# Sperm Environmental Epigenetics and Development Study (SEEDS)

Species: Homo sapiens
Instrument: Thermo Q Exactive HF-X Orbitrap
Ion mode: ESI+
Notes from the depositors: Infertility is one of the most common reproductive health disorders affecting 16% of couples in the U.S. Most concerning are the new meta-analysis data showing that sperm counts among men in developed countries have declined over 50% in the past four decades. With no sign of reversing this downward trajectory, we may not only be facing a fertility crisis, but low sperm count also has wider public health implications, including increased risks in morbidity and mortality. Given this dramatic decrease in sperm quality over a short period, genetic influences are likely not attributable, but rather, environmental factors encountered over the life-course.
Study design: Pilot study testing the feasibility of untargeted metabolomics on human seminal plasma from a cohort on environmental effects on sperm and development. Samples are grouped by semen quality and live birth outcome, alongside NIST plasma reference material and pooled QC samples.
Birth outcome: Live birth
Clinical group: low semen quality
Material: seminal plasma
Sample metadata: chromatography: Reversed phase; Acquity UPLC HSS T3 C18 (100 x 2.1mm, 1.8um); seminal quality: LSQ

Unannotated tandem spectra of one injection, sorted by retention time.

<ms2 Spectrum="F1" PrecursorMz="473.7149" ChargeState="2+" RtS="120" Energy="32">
<x>70.0653 84.0808 88.0391 129.1016 133.0606 176.0667 186.1241 227.0660 244.0934 273.1566 281.0721 292.8661 301.1200 445.2383 447.6866 456.1983 465.1967 532.2657 703.3536 704.3362</x>
<rel_int>0.208 0.138 0.417 0.749 1.000 0.227 0.206 0.211 0.437 0.117 0.163 0.128 0.125 0.359 0.140 0.193 0.207 0.176 0.541 0.190</rel_int>
</ms2>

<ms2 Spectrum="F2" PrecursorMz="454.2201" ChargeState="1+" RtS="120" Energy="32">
<x>82.9359 110.0708 323.1261 341.1382</x>
<rel_int>0.146 0.236 0.653 1.000</rel_int>
</ms2>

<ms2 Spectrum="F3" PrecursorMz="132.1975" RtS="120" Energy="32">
<x>67.6810 86.0965 87.1002</x>
<rel_int>0.020 1.000 0.036</rel_int>
</ms2>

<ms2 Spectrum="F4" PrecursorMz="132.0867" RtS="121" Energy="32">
<x>77.4248 86.0966</x>
<rel_int>0.021 1.000</rel_int>
</ms2>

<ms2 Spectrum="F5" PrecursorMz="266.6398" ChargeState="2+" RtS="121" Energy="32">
<x>56.0497 70.0652 72.0809 84.0444 102.0550 112.0868 115.0870 130.0504 138.0916 148.0615 157.1082 175.1194 183.1129 184.1116 211.1079 248.6301 286.1507 287.1442 304.1607 339.2128 367.2094 385.2202</x>
<rel_int>0.089 0.220 0.355 0.693 0.417 0.200 0.119 0.204 0.068 0.072 0.134 0.083 1.000 0.150 0.099 0.081 0.491 0.086 0.334 0.088 0.467 0.068</rel_int>
</ms2>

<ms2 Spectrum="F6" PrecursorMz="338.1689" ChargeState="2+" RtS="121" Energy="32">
<x>72.0809 84.0445 84.0809 101.0712 102.0554 129.1023 130.0861 147.1131 157.0967 181.0620 227.0671 240.1337 257.1602 258.1446 273.6488 275.1720 284.0882 320.6511 355.1615 356.1645 383.1571 431.2664</x>
<rel_int>0.804 0.935 0.343 0.221 0.298 0.721 0.390 0.596 0.105 0.205 0.187 0.164 0.227 1.000 0.113 0.258 0.132 0.138 0.634 0.110 0.126 0.188</rel_int>
</ms2>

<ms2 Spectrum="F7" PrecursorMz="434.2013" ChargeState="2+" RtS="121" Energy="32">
<x>84.0445 84.0809 110.0715 120.0655 129.1024 221.1046 222.1243 239.1147 240.1357 257.1230 337.1484 352.1665 355.1638 360.6755 361.1705 374.6713 383.6812 403.1984 425.1975 425.6914 434.2021 628.2687</x>
<rel_int>0.138 0.239 0.667 0.079 0.663 0.068 0.099 0.122 0.149 0.112 0.056 0.046 0.098 0.125 0.062 0.101 0.104 0.047 0.198 0.155 1.000 0.060</rel_int>
</ms2>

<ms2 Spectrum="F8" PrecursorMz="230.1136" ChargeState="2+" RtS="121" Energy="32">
<x>70.0653 74.0602 82.0651 84.0445 100.0759 102.0548 110.0601 112.0879 116.0706 120.0655 128.0710 156.5872 157.0871 165.5920 175.1190 196.0606 212.1021 213.0877 221.1075 286.1510 304.1621 330.1793</x>
<rel_int>0.171 0.104 0.224 0.570 0.125 0.119 1.000 0.094 0.157 0.288 0.289 0.847 0.118 0.209 0.521 0.091 0.174 0.103 0.105 0.292 0.286 0.102</rel_int>
</ms2>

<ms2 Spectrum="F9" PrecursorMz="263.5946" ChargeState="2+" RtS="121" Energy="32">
<x>84.0446 84.0810 86.0965 130.0859 132.1020 176.9850 177.5525 186.0663 186.5583 191.9705 216.9889 219.0730 232.5747 233.0681 233.5708 241.5811 242.0769 246.0762 254.5890 255.0814 255.5791 263.5944</x>
<rel_int>0.419 0.116 0.540 0.069 0.761 0.128 0.135 0.090 0.220 0.092 0.113 0.088 0.198 1.000 0.164 0.357 0.149 0.318 0.127 0.501 0.071 0.581</rel_int>
</ms2>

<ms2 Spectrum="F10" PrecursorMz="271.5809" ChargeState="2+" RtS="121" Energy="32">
<x>57.0700 84.0444 84.0810 86.0966 103.0744 130.0867 141.0660 147.1123 169.0620 203.9400 217.5609 231.5556 232.0513 240.5623 240.9916 241.0593 249.5668 250.0682 253.5690 271.5813 294.0526 312.0614</x>
<rel_int>0.107 1.000 0.606 0.112 0.101 0.168 0.140 0.125 0.115 0.132 0.109 0.126 0.160 0.723 0.200 0.273 0.501 0.111 0.120 0.175 0.122 0.205</rel_int>
</ms2>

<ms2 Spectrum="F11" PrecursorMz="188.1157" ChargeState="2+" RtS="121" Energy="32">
<x>69.0705 74.9755 84.0808 84.9598 86.0966 86.9757 88.0396 110.0237 113.1077 117.0742 129.1029 130.0864 141.1026 142.1235 143.0018 147.1129 161.0124 166.0863 173.9945 179.0220 197.0345 201.1235</x>
<rel_int>0.131 0.115 0.613 0.118 0.284 0.107 0.396 0.135 0.134 0.082 0.236 1.000 0.477 0.105 0.099 0.762 0.345 0.303 0.208 0.506 0.105 0.133</rel_int>
</ms2>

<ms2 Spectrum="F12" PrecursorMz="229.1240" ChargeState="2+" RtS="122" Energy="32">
<x>56.0501 58.0652 60.0811 70.0653 74.0601 84.0444 86.0964 110.0720 116.0706 124.0762 142.0863 166.0614 184.9121 210.9913 225.0985 231.0002 234.1242 243.1080 247.0125 249.1336 251.1504 356.1941</x>
<rel_int>0.263 0.154 0.140 0.266 0.589 0.372 0.163 0.537 0.139 0.113 1.000 0.289 0.112 0.160 0.166 0.298 0.114 0.340 0.204 0.104 0.398 0.251</rel_int>
</ms2>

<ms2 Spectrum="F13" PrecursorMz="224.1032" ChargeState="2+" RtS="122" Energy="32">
<x>208.0332 210.0112 226.0435 227.0407 228.0220</x>
<rel_int>0.070 0.028 1.000 0.056 0.104</rel_int>
</ms2>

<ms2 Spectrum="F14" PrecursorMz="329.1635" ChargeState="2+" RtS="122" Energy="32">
<x>72.0810 84.0445 84.0810 101.0711 102.0550 129.0676 129.1024 130.0501 130.0865 147.0766 147.1136 155.0817 183.0768 200.1033 218.1139 258.1446 311.1347 355.1616</x>
<rel_int>0.071 0.223 0.032 0.164 0.148 0.021 0.063 0.574 0.039 1.000 0.035 0.274 0.189 0.041 0.046 0.068 0.045 0.037</rel_int>
</ms2>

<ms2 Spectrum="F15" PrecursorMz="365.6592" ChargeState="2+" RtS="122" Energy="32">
<x>70.0288 70.0653 85.0286 87.0556 88.0395 98.0235 104.1070 112.0874 116.0708 138.0553 185.0845 196.0614 230.0761 255.1098 272.1358 307.0576 319.1119 327.6272 348.6339 386.2105 501.2384 616.2535</x>
<rel_int>0.183 1.000 0.359 0.543 0.326 0.083 0.076 0.082 0.766 0.134 0.359 0.084 0.080 0.077 0.102 0.110 0.089 0.081 0.153 0.158 0.353 0.156</rel_int>
</ms2>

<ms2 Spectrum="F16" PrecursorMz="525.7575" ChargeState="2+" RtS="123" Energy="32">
<x>84.0445 84.0808 101.0711 110.0716 129.0670 129.1026 181.0621 218.1497 221.1034 227.0643 284.6695 342.2259 355.1253 404.2132 412.7289 431.2735 481.2309 490.2418 516.7553 517.2435 525.7584 568.3345</x>
<rel_int>0.104 0.047 0.099 0.176 0.033 0.062 0.028 0.028 0.033 0.047 0.032 0.029 0.048 0.028 0.028 0.115 0.043 0.031 0.029 0.052 1.000 0.076</rel_int>
</ms2>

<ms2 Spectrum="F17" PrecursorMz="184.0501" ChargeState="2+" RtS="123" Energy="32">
<x>58.9956 70.0652 72.0807 84.0445 84.9591 85.0283 85.0473 86.9899 136.0758 139.0933 140.0018 142.0175 142.0520 155.1121 158.0121 166.0515 166.0907 167.0601 201.9230 203.0337 239.0323 245.1566</x>
<rel_int>0.046 0.092 0.115 1.000 0.054 0.069 0.049 0.065 0.116 0.053 0.169 0.107 0.076 0.048 0.174 0.069 0.082 0.081 0.209 0.363 0.082 0.082</rel_int>
</ms2>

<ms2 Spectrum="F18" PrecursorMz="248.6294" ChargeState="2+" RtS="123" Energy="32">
<x>70.0652 72.0809 84.0445 102.0554 112.0870 124.9912 130.0503 138.0914 143.0015 157.1087 183.1130 184.1140 193.1134 203.0481 227.1012 239.1509 268.1402 269.1258 286.1507 287.1547 367.2106 385.2202</x>
<rel_int>0.272 0.563 0.629 0.063 0.207 0.063 0.143 0.108 0.085 0.283 1.000 0.085 0.079 0.149 0.105 0.073 0.067 0.075 0.771 0.080 0.130 0.119</rel_int>
</ms2>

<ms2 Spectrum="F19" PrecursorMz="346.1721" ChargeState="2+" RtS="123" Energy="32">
<x>60.0448 70.0654 72.0809 84.0447 88.0397 105.0662 112.0867 127.0867 142.0859 169.0964 187.1078 188.1115 215.1017 216.1004 245.1197 270.1475 337.1666 372.1973 373.1894 390.2106 477.2419 478.2422</x>
<rel_int>0.050 0.053 0.245 0.055 0.083 0.091 0.041 0.124 0.146 0.049 1.000 0.060 0.173 0.076 0.040 0.027 0.050 0.026 0.033 0.187 0.588 0.079</rel_int>
</ms2>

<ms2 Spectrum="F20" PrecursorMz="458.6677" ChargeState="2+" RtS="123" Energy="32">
<x>78.6508 84.0450 88.0394 110.0718 120.0657 128.0714 141.0665 146.9064 159.0772 175.1193 187.0710 253.0932 257.1164 285.1163 304.1632 690.6540 713.2531 730.2544</x>
<rel_int>0.088 0.122 0.148 0.570 0.190 0.197 0.228 0.095 1.000 0.421 0.272 0.239 0.116 0.101 0.275 0.097 0.120 0.128</rel_int>
</ms2>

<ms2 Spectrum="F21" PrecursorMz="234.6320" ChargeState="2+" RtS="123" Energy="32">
<x>56.0497 70.0653 72.0806 84.0443 84.9597 102.0552 112.0872 115.0866 130.9793 138.0528 145.0494 148.9897 183.1122 184.1114 185.1045 206.0703 216.0552 216.9921 217.0500 239.1467 339.2116 367.2085</x>
<rel_int>0.298 0.531 0.219 1.000 0.337 0.755 0.445 0.269 0.183 0.128 0.151 0.490 0.324 0.183 0.126 0.229 0.497 0.113 0.249 0.108 0.165 0.645</rel_int>
</ms2>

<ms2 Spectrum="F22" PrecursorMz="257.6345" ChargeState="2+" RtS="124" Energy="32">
<x>56.0499 70.0653 72.0809 84.0445 102.0550 104.1071 112.0869 115.0872 130.0500 138.0918 157.1085 175.1201 183.1130 184.1124 211.1080 239.1510 286.1513 287.1421 304.1605 339.2148 367.2077 368.2106</x>
<rel_int>0.087 0.290 0.411 0.688 0.301 0.135 0.250 0.107 0.189 0.080 0.166 0.069 1.000 0.119 0.065 0.079 0.460 0.077 0.281 0.064 0.428 0.070</rel_int>
</ms2>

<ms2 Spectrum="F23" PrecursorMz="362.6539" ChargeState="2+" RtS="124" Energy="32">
<x>70.0649 84.0444 84.0805 86.0965 102.0551 110.0714 112.0866 115.0865 132.1020 156.0768 167.0813 195.0761 197.1028 213.0885 241.0847 242.6166 271.1030 339.6498 340.1505 353.6468 362.6537 569.2256</x>
<rel_int>0.047 0.292 0.103 0.076 0.063 0.604 0.058 0.044 0.131 0.283 0.061 0.062 0.051 0.045 0.041 0.055 0.036 0.137 0.041 0.102 1.000 0.045</rel_int>
</ms2>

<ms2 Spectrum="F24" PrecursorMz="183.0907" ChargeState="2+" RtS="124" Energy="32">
<x>58.9951 69.0334 72.0808 84.0444 85.0284 86.9898 94.0644 95.0685 120.0519 124.0477 129.0540 136.0743 137.0791 138.0911 148.0470 155.0807 155.1181 160.0864 162.1118 165.1091 166.0577 244.1530</x>
<rel_int>0.207 0.319 0.996 0.893 0.255 0.241 0.149 0.180 0.182 0.224 0.140 0.157 1.000 0.542 0.202 0.143 0.166 0.145 0.166 0.300 0.607 0.431</rel_int>
</ms2>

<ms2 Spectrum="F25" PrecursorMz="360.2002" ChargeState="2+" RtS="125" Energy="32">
<x>70.0289 84.0446 84.0809 86.0964 87.0552 88.0395 106.0499 110.0715 129.1024 164.1182 209.1407 226.1177 237.1348 293.6775 334.1541 351.6880 352.1733 360.2004 392.7064 393.2094 423.1989 450.2159</x>
<rel_int>0.131 0.103 1.000 0.317 0.178 0.149 0.155 0.829 0.579 0.075 0.151 0.124 0.122 0.113 0.080 0.310 0.153 0.627 0.205 0.095 0.087 0.095</rel_int>
</ms2>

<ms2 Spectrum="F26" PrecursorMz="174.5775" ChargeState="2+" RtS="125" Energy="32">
<x>56.9649 60.0559 70.0652 82.9420 84.9597 85.0286 100.9910 101.0234 111.0080 116.0703 118.9638 128.1072 128.9860 129.0185 139.0027 145.9667 146.9971 156.9773 157.0140 160.0133 161.0115 165.0069</x>
<rel_int>0.173 0.173 0.253 0.122 0.643 0.165 0.590 0.170 0.148 0.279 0.115 1.000 0.264 0.331 0.469 0.123 0.338 0.130 0.127 0.387 0.274 0.430</rel_int>
</ms2>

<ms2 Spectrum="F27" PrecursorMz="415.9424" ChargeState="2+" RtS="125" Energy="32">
<x>60.0446 70.0653 74.0600 84.0446 84.0806 86.0964 102.0551 110.0716 112.0880 115.0866 148.0608 181.0969 187.1442 195.0876 209.0921 240.1429 251.1055 268.1405 286.1514 287.1490 482.5387 482.8778</x>
<rel_int>0.085 0.185 0.166 0.407 0.086 0.077 0.131 0.717 0.114 0.095 0.202 0.133 0.109 0.101 0.233 0.094 0.139 0.191 1.000 0.143 0.075 0.077</rel_int>
</ms2>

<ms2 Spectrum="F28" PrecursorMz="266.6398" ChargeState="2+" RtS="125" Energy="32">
<x>56.0498 70.0651 72.0808 84.0445 102.0553 112.0869 115.0869 130.0502 148.0604 157.1086 183.1129 184.1118 193.1135 211.1079 248.6279 286.1507 287.1405 304.1618 339.2122 367.2094 368.2088 385.2188</x>
<rel_int>0.077 0.229 0.309 0.605 0.398 0.209 0.087 0.171 0.071 0.144 1.000 0.175 0.077 0.072 0.071 0.538 0.087 0.334 0.077 0.462 0.069 0.065</rel_int>
</ms2>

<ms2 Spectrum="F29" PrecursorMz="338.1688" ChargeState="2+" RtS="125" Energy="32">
<x>72.0808 84.0445 84.0807 101.0710 102.0555 129.1025 130.0871 147.1134 157.0972 181.0614 227.0672 239.1500 240.1363 257.1610 258.1447 275.1727 284.0898 320.6502 355.1601 383.1552 414.2365 431.2650</x>
<rel_int>0.824 0.890 0.415 0.232 0.260 0.720 0.426 0.658 0.100 0.128 0.178 0.105 0.178 0.217 1.000 0.242 0.153 0.116 0.663 0.143 0.097 0.184</rel_int>
</ms2>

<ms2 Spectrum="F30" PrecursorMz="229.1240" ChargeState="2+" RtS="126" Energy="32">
<x>56.0499 58.0655 60.0810 70.0652 74.0601 84.0445 86.0964 110.0715 142.0863 166.0614 170.0806 184.9118 210.9896 225.0984 231.0002 234.1239 243.1096 247.0121 249.1349 251.1499 338.1835 356.1913</x>
<rel_int>0.261 0.138 0.158 0.303 0.588 0.405 0.110 0.552 1.000 0.251 0.107 0.169 0.180 0.128 0.221 0.129 0.324 0.145 0.115 0.401 0.101 0.203</rel_int>
</ms2>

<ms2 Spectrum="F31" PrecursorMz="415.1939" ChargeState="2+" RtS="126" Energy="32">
<x>60.0446 70.0652 74.0599 84.0445 84.0809 102.0550 110.0715 112.0870 113.0709 115.0869 129.1018 130.0513 133.0609 148.0605 181.0978 187.1443 209.0926 240.1450 251.1081 268.1410 286.1514 415.1931</x>
<rel_int>0.021 0.041 0.035 0.111 0.022 0.035 0.167 0.029 0.020 0.034 0.021 0.024 0.022 0.058 0.034 0.027 0.075 0.020 0.050 0.059 0.317 1.000</rel_int>
</ms2>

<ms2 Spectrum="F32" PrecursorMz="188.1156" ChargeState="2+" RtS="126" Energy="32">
<x>72.0813 84.0810 84.9602 86.0965 88.0396 98.0967 110.0243 113.1077 116.1075 117.0738 124.0391 129.1021 130.0866 141.1033 142.0876 142.1239 144.1022 147.1121 161.0132 166.0877 173.9948 179.0236</x>
<rel_int>0.142 0.517 0.128 0.344 0.409 0.301 0.143 0.137 0.308 0.145 0.201 0.175 0.821 0.386 0.170 0.355 1.000 0.623 0.136 0.174 0.450 0.180</rel_int>
</ms2>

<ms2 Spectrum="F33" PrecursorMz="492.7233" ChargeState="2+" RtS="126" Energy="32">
<x>72.0805 84.0441 84.0810 101.0708 110.0715 129.1025 167.0938 195.0876 239.1508 240.1346 262.1398 306.1213 324.1320 372.1970 439.1514 484.2098 492.7228 496.1829 546.2894 567.2584 595.2528 723.2953</x>
<rel_int>0.107 0.132 0.248 0.079 0.661 0.679 0.033 0.248 0.067 0.164 0.132 0.106 0.062 0.034 0.072 0.058 1.000 0.079 0.033 0.043 0.128 0.112</rel_int>
</ms2>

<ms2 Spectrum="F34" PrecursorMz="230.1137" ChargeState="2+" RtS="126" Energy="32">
<x>56.0495 70.0651 74.0596 84.0446 86.0960 100.0760 110.0580 110.0725 116.0699 120.0649 143.0881 171.0758 175.1183 185.9080 195.0735 196.0613 203.9169 211.9883 213.0854 243.1090 248.9921 357.1943</x>
<rel_int>0.277 0.324 0.542 0.767 0.347 1.000 0.299 0.214 0.298 0.294 0.442 0.466 0.252 0.472 0.341 0.950 0.293 0.224 0.480 0.245 0.233 0.216</rel_int>
</ms2>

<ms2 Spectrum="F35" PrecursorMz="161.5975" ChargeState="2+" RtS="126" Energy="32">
<x>56.9651 69.0340 84.9598 87.0442 97.0284 99.0077 102.9705 103.9391 113.0235 115.0388 115.9677 116.0712 118.9552 120.0808 130.9550 132.9590 133.0172 133.9777 143.0344 146.9938 147.9571 175.1197</x>
<rel_int>0.143 0.089 1.000 0.083 0.167 0.102 0.100 0.193 0.275 0.203 0.173 0.118 0.110 0.284 0.081 0.088 0.216 0.113 0.090 0.114 0.410 0.107</rel_int>
</ms2>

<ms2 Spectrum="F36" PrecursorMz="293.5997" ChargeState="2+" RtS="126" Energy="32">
<x>72.9370 84.0447 86.0964 90.9479 102.0546 130.9796 132.9585 136.0755 158.1174 158.9743 160.9521 174.9682 178.9637 186.1121 202.9634 210.1128 212.1269 230.1386 246.9523 258.1337 264.9651 276.1436</x>
<rel_int>0.157 0.214 0.143 0.319 0.185 0.340 0.368 0.223 0.153 0.186 0.260 0.166 0.139 0.138 0.455 0.148 0.293 0.537 0.390 0.842 0.603 1.000</rel_int>
</ms2>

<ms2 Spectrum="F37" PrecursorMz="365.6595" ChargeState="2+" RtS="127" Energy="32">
<x>70.0291 70.0653 87.0553 88.0394 112.0874 116.0706 138.0547 168.0667 185.0560 196.0619 255.1109 272.1367 319.1125 348.6362 386.2108 387.1665 501.2397 502.2314 581.1999 582.1934 598.2244 616.2629</x>
<rel_int>0.164 1.000 0.592 0.292 0.097 0.752 0.127 0.083 0.133 0.075 0.086 0.098 0.095 0.103 0.133 0.073 0.362 0.072 0.084 0.070 0.071 0.112</rel_int>
</ms2>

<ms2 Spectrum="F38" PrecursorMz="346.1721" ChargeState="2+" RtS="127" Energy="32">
<x>60.0445 70.0655 72.0809 88.0393 105.0662 112.0876 115.0873 127.0868 142.0867 169.0979 175.1179 187.1080 188.1117 215.1023 216.0975 245.1239 262.1520 337.1698 372.1960 390.2093 477.2425 478.2420</x>
<rel_int>0.047 0.051 0.243 0.087 0.082 0.033 0.027 0.121 0.134 0.075 0.025 1.000 0.060 0.135 0.044 0.042 0.030 0.038 0.034 0.164 0.567 0.082</rel_int>
</ms2>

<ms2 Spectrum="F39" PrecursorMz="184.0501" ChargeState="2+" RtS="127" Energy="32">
<x>70.0651 72.0806 73.0841 84.0445 85.0478 115.1242 124.0062 124.0396 136.0781 140.0024 142.0171 144.0000 155.0816 158.0124 166.0936 167.0593 170.5459 190.9902 195.0455 201.9235 203.0325 239.0344</x>
<rel_int>0.067 0.137 0.058 1.000 0.058 0.047 0.085 0.052 0.072 0.166 0.090 0.069 0.096 0.178 0.060 0.056 0.080 0.054 0.049 0.198 0.356 0.076</rel_int>
</ms2>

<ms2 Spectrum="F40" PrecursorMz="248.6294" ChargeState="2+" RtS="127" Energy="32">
<x>70.0652 72.0809 84.0445 84.9601 102.0556 112.0871 124.9916 130.0496 138.0904 143.0026 155.1191 157.1085 183.1129 184.1162 203.0491 227.1036 234.9505 239.1512 268.1415 286.1511 367.2080 385.2154</x>
<rel_int>0.257 0.467 0.543 0.104 0.074 0.179 0.090 0.140 0.109 0.114 0.078 0.256 1.000 0.084 0.193 0.086 0.103 0.076 0.081 0.731 0.128 0.124</rel_int>
</ms2>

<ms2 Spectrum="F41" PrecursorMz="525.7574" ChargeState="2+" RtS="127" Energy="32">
<x>84.0444 84.0807 101.0713 110.0712 129.0662 129.1026 181.0633 227.0666 249.1016 342.2219 355.1224 372.1543 403.7240 412.7286 431.2762 481.2411 481.7299 490.2430 516.7446 517.2435 525.7571 568.3314</x>
<rel_int>0.132 0.059 0.117 0.255 0.038 0.096 0.038 0.070 0.031 0.042 0.038 0.030 0.029 0.044 0.141 0.047 0.032 0.046 0.033 0.063 1.000 0.106</rel_int>
</ms2>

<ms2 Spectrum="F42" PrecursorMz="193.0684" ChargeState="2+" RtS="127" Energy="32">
<x>56.0498 84.0446 84.9598 88.0216 100.9914 128.9860 129.0183 136.0619 137.0638 138.0795 139.0023 146.9663 146.9965 157.0137 164.9810 165.0077 170.0656 170.5688 174.9920 178.9565 203.0352 284.0819</x>
<rel_int>0.245 0.118 0.093 0.154 0.061 0.070 0.107 1.000 0.056 0.039 0.048 0.042 0.081 0.038 0.045 0.110 0.527 0.084 0.083 0.037 0.057 0.118</rel_int>
</ms2>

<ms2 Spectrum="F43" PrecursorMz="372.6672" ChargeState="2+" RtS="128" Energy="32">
<x>70.0655 75.0556 84.0444 84.0806 87.0550 88.0395 102.0549 110.0721 116.0709 120.0810 129.1023 216.0979 240.1340 258.1422 326.1203 355.6376 386.2100 423.2135 441.8978 447.9010 448.2316 501.2430</x>
<rel_int>0.302 0.062 0.173 0.302 0.125 0.085 0.085 0.181 0.180 1.000 0.482 0.085 0.100 0.173 0.071 0.094 0.063 0.057 0.059 0.196 0.156 0.121</rel_int>
</ms2>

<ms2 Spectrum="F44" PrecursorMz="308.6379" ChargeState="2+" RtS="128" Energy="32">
<x>70.0289 70.0652 82.9429 84.0446 87.0559 88.0401 105.6201 110.0721 112.0879 116.0708 156.0779 183.1143 185.0553 218.8677 240.1242 251.6012 258.8630 272.1385 276.8729 387.1657 501.2130 502.1922</x>
<rel_int>0.101 1.000 0.056 0.084 0.061 0.252 0.054 0.101 0.100 0.592 0.088 0.110 0.091 0.167 0.076 0.076 0.168 0.068 0.086 0.142 0.188 0.171</rel_int>
</ms2>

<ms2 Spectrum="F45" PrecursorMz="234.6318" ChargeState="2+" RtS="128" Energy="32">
<x>56.0495 70.0651 72.0808 72.9366 84.0445 84.9601 86.0963 87.0998 101.6544 102.0554 112.0871 115.0876 147.5289 148.0596 164.9567 183.1129 189.0426 206.0688 216.0543 216.9919 339.2155 367.2069</x>
<rel_int>0.287 0.516 0.234 0.173 0.802 0.269 0.370 0.179 0.161 1.000 0.418 0.252 0.443 0.168 0.181 0.554 0.176 0.243 0.643 0.353 0.255 0.554</rel_int>
</ms2>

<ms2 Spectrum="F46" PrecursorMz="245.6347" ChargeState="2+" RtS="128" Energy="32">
<x>70.0653 72.0809 74.0600 84.0444 84.0809 86.0968 104.1072 113.0342 120.0804 129.1023 136.9042 175.1194 183.9120 187.1086 200.1276 201.9235 213.9229 227.9384 228.1240 274.1858 275.1892 389.2138</x>
<rel_int>0.286 0.512 0.905 0.269 0.403 0.185 0.456 0.618 0.218 0.279 0.146 0.330 1.000 0.171 0.283 0.262 0.740 0.864 0.478 0.648 0.147 0.342</rel_int>
</ms2>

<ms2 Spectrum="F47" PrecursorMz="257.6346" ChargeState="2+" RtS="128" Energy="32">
<x>56.0498 70.0653 72.0809 84.0445 86.0964 102.0551 104.1070 112.0872 115.0867 130.0509 138.0911 157.1086 158.1179 183.1130 184.1132 239.1512 286.1512 287.1466 304.1601 339.2137 367.2075 368.2112</x>
<rel_int>0.076 0.392 0.422 0.705 0.075 0.319 0.436 0.210 0.101 0.172 0.085 0.162 0.066 1.000 0.135 0.097 0.541 0.081 0.300 0.081 0.493 0.080</rel_int>
</ms2>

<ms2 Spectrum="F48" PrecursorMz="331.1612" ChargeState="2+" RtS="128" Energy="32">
<x>70.0289 72.0809 74.0237 84.0447 84.0809 101.0712 127.0506 129.1024 134.0451 145.0608 157.0972 173.0558 226.1189 239.1507 240.1340 262.1397 331.1611 372.1860 373.1733 390.2002 489.2722 546.2883</x>
<rel_int>0.439 0.656 0.068 0.078 0.232 0.110 0.114 1.000 0.130 0.245 0.087 0.177 0.422 0.205 0.272 0.239 0.083 0.175 0.357 0.198 0.069 0.102</rel_int>
</ms2>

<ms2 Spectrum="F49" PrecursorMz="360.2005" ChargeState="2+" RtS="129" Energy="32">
<x>60.0446 84.0809 86.0966 87.0545 88.0393 106.0501 110.0713 129.1023 226.1195 244.1285 285.1673 293.6828 299.1677 307.6820 351.6869 352.1865 355.1650 360.2005 373.1714 392.7078 486.2527 501.2699</x>
<rel_int>0.060 1.000 0.377 0.042 0.068 0.184 0.211 0.583 0.104 0.078 0.073 0.093 0.058 0.049 0.240 0.084 0.058 0.513 0.071 0.044 0.047 0.045</rel_int>
</ms2>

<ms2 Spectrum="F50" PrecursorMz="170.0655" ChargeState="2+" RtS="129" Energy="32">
<x>56.0498 61.0108 88.0215 113.0235 115.0216 136.0619 137.0646 236.0779</x>
<rel_int>0.180 0.051 0.147 0.020 0.022 1.000 0.052 0.050</rel_int>
</ms2>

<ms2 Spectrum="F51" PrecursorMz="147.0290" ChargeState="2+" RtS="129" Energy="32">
<x>56.9426 68.9971 72.9376 74.9530 84.0448 84.0810 84.9600 88.9322 90.9478 91.0548 100.9325 103.9402 108.9587 115.0507 118.9425 119.0498 129.0178 130.0506 130.0864 132.9790 136.9532 138.5250</x>
<rel_int>0.313 0.104 0.230 0.496 0.245 0.520 0.090 0.321 0.919 0.139 0.103 0.131 0.097 0.102 1.000 0.557 0.344 0.219 0.298 0.094 0.420 0.176</rel_int>
</ms2>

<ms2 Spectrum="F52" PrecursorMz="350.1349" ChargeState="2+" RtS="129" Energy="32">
<x>84.0445 84.0808 129.1026 170.5683 226.1026 226.5971 234.6153 235.1091 247.1083 247.5985 274.6099 275.1042 275.6006 283.6158 284.1096 284.6107 292.6213 293.1234 341.1288 341.6235 342.1211 350.1346</x>
<rel_int>0.052 0.158 0.056 0.069 0.341 0.202 0.078 0.113 0.110 0.070 0.092 0.090 0.063 0.404 0.388 0.088 0.573 0.144 0.084 0.166 0.054 1.000</rel_int>
</ms2>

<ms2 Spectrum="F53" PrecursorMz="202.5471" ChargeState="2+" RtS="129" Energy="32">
<x>84.0809 98.9752 112.1122 116.0707 129.1389 138.0547 158.9965</x>
<rel_int>0.043 0.042 0.538 0.031 1.000 0.032 0.053</rel_int>
</ms2>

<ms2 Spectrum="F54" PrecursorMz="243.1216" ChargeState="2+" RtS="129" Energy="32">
<x>67.5796 77.9581 84.0266 85.3088 86.0965 104.1070 110.0719 134.9038 136.0615 155.1210 162.8982 184.9114 196.9976 197.1018 208.0722 216.0199 224.9117 225.0953 229.0033 243.1210 266.0517 372.1502</x>
<rel_int>0.055 0.055 0.054 0.057 0.645 1.000 0.239 0.072 0.104 0.068 0.079 0.063 0.080 0.085 0.075 0.053 0.072 0.441 0.191 0.063 0.059 0.212</rel_int>
</ms2>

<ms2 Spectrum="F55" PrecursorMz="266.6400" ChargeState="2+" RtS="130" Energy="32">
<x>70.0652 72.0808 84.0443 102.0547 110.0712 112.0869 115.0869 130.0500 138.0916 148.0607 157.1086 183.1128 184.1087 211.1083 239.1473 248.6299 248.9878 286.1510 287.1423 304.1594 367.2091 368.2083</x>
<rel_int>0.236 0.375 0.669 0.387 0.094 0.222 0.153 0.166 0.099 0.120 0.113 1.000 0.093 0.095 0.114 0.102 0.162 0.487 0.099 0.270 0.424 0.109</rel_int>
</ms2>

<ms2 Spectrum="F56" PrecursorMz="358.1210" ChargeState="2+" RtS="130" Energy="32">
<x>70.0288 72.0809 84.0808 127.0497 129.1022 234.0888 274.0844 277.6085 278.6139 282.5978 283.0926 291.6013 292.0981 300.6078 301.1073 311.0793 312.0663 340.6036 349.1147 349.6104 358.1213 436.0888</x>
<rel_int>0.324 0.236 0.477 0.124 0.288 0.156 0.100 0.127 0.131 0.164 0.176 0.424 0.245 0.619 0.206 0.119 0.123 0.126 0.406 0.296 1.000 0.103</rel_int>
</ms2>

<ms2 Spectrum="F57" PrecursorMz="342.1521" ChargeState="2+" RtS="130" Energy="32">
<x>70.0288 72.0808 84.0443 84.0808 101.0712 129.1024 226.1171 239.1524 240.1339 244.1306 262.1404 272.1229 284.6354 333.6380 334.1350 342.1512 372.1891 373.1729 400.1839 546.2839 661.3180 662.3138</x>
<rel_int>0.058 0.331 0.084 0.144 0.127 0.369 0.057 0.114 0.178 0.079 0.126 0.080 0.086 0.109 0.068 1.000 0.051 0.071 0.057 0.063 0.327 0.070</rel_int>
</ms2>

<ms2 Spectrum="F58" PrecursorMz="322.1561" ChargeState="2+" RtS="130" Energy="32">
<x>70.0289 72.0809 84.0446 84.0808 88.0394 99.0555 101.0713 127.0505 129.1023 134.0451 145.0605 222.1234 226.1187 227.1217 239.1501 240.1338 254.1125 262.1403 372.1866 373.1726 390.1999 529.2559</x>
<rel_int>0.191 0.360 0.065 0.202 0.076 0.098 0.071 0.301 0.726 0.089 0.076 0.073 1.000 0.088 0.125 0.264 0.086 0.088 0.148 0.351 0.094 0.055</rel_int>
</ms2>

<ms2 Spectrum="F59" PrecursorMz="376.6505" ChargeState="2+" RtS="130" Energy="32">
<x>58.1978 70.0651 84.0809 110.0717 252.0595 296.5763 302.8046 310.0840 310.5746 319.0909 319.5776 328.1242 332.0927 345.1077 346.0954 368.1242 371.5355 376.6505 386.2112 501.2360 590.5182 616.9407</x>
<rel_int>0.037 0.062 0.074 0.060 0.066 0.046 0.043 0.052 0.060 0.043 0.040 0.119 0.088 0.036 0.069 0.042 0.036 1.000 0.091 0.089 0.035 0.039</rel_int>
</ms2>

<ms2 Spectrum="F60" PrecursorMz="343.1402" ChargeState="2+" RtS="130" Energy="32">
<x>70.0289 72.0810 84.0447 84.0811 101.0711 129.1025 226.1184 254.1126 261.6350 262.1389 276.6246 280.6224 289.1396 289.6339 298.1419 311.1339 325.1302 325.6240 334.1361 334.6329 343.1421 662.3146</x>
<rel_int>0.177 0.398 0.119 0.216 0.114 0.259 0.131 0.105 0.138 0.110 0.131 0.155 0.268 0.110 0.363 0.131 0.165 0.122 1.000 0.370 0.946 0.209</rel_int>
</ms2>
